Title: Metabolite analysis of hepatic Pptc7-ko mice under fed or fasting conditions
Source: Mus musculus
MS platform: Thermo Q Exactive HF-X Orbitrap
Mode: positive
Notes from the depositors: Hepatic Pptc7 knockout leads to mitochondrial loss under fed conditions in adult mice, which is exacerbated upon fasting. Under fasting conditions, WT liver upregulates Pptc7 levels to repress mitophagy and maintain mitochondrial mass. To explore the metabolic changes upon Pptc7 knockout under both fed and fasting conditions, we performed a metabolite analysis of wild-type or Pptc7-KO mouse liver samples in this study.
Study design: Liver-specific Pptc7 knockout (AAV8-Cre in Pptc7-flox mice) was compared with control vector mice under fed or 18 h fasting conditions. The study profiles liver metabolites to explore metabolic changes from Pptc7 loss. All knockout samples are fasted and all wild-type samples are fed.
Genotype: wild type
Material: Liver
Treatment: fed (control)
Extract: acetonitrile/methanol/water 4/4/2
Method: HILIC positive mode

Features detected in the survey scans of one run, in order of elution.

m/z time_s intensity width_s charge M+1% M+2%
848.553 424 6.7e5 8 - - -
859.599 424 6.1e5 7 - - -
476.301 424 5.7e5 8 - - -
860.541 424 4.2e5 7 - - -
886.553 424 3.7e5 7 - - -
825.562 424 3.4e5 3 - - -
175.144 425 5.3e5 11 - - -
873.560 425 3.3e5 7 - - -
796.582 425 3.1e6 7 1 51 -
820.583 425 3.1e6 7 1 48 24
820.523 425 2.2e6 10 1 45 -
794.568 425 1.6e6 8 1 59 -
826.533 425 9.7e5 8 - - -
846.534 425 8.7e5 9 - - -
819.570 425 6.0e5 7 - - -
848.614 425 5.8e5 7 - - -
127.123 425 3.0e5 13 - - -
768.589 426 1.1e6 7 1 70 -
792.589 426 9.9e5 7 - - -
824.616 426 7.2e5 7 - - -
184.073 426 3.0e6 10 - - -
792.553 426 1.8e6 8 1 74 -
795.609 426 1.1e6 6 1 44 -
297.127 426 4.4e5 10 - - -
207.087 426 2.9e5 6 - - -
802.536 427 2.2e6 9 1 56 -
768.553 427 1.5e6 9 1 63 -
800.617 427 1.3e6 8 1 65 -
601.518 427 7.8e5 4 - - -
603.533 427 6.0e5 3 - - -
770.569 428 3.3e6 9 1 51 -
862.553 428 8.9e5 8 - - -
822.537 428 8.2e5 8 - - -
794.061 428 6.5e5 10 - - -
794.507 428 4.9e5 8 - - -
259.202 428 4.0e5 7 - - -
362.326 428 2.7e5 10 - - -
105.043 428 3.0e6 4 - - -
83.061 428 2.9e6 2 - - -
88.113 428 1.0e6 12 - - -
139.131 429 3.1e5 8 - - -
116.107 429 3.0e6 4 - - -
746.568 429 2.9e6 8 1 51 -
188.056 429 2.8e6 16 1 12 -
575.503 429 1.4e6 4 1 32 -
824.553 429 7.6e5 12 - - -
836.546 429 6.4e5 6 - - -
863.557 429 5.5e5 4 - - -
947.690 429 4.3e5 4 - - -
729.526 429 2.9e5 5 - - -
770.062 430 6.4e5 4 - - -
270.092 430 3.6e5 4 - - -
742.537 430 3.5e5 4 - - -
754.537 431 3.3e6 10 1 45 -
781.053 431 1.3e6 4 1 67 -
746.605 431 1.1e6 7 1 47 -
143.118 431 6.6e5 6 - - -
752.525 431 6.4e5 13 1 47 -
415.211 431 6.2e5 12 - - -
276.192 431 6.2e5 10 - - -
744.588 431 5.7e5 8 - - -
289.212 431 5.4e5 8 - - -
795.067 431 4.6e5 5 - - -
770.508 431 4.6e5 4 - - -
343.295 431 3.8e5 6 - - -
194.121 431 3.7e5 5 - - -
233.186 431 3.6e5 7 - - -
767.539 431 2.7e5 3 - - -
728.521 431 2.4e5 4 - - -
291.070 431 2.0e6 5 - - -
130.086 431 1.9e6 6 - - -
706.537 431 1.2e6 5 1 38 -
881.503 431 6.6e5 4 - - -
720.553 431 6.1e5 5 - - -
307.044 431 5.8e5 5 - - -
193.125 431 4.5e5 7 - - -
720.590 431 4.2e5 5 - - -
150.091 431 3.6e5 6 - - -
502.293 431 2.6e5 4 - - -
170.092 431 2.5e5 8 - - -
102.092 432 2.7e6 4 1 9 -
98.072 432 7.2e5 11 - - -
805.051 432 4.9e5 5 1 59 -
203.183 432 3.2e5 9 - - -
120.081 433 1.5e6 4 - - -
131.082 433 9.4e5 7 - - -
234.206 433 9.3e5 6 - - -
162.149 433 6.0e5 12 - - -
191.125 433 5.1e5 5 - - -
101.108 433 4.3e5 14 - - -
681.484 433 4.1e5 14 - - -
276.217 433 3.9e5 5 - - -
98.097 433 2.8e5 6 - - -
210.160 433 2.8e5 8 - - -
234.077 433 2.7e5 8 - - -
205.137 433 2.6e5 8 - - -
865.528 433 2.1e6 6 1 46 -
107.967 433 1.5e6 3 - - -
188.110 433 1.3e6 8 1 14 -
685.436 433 1.2e6 11 1 39 -
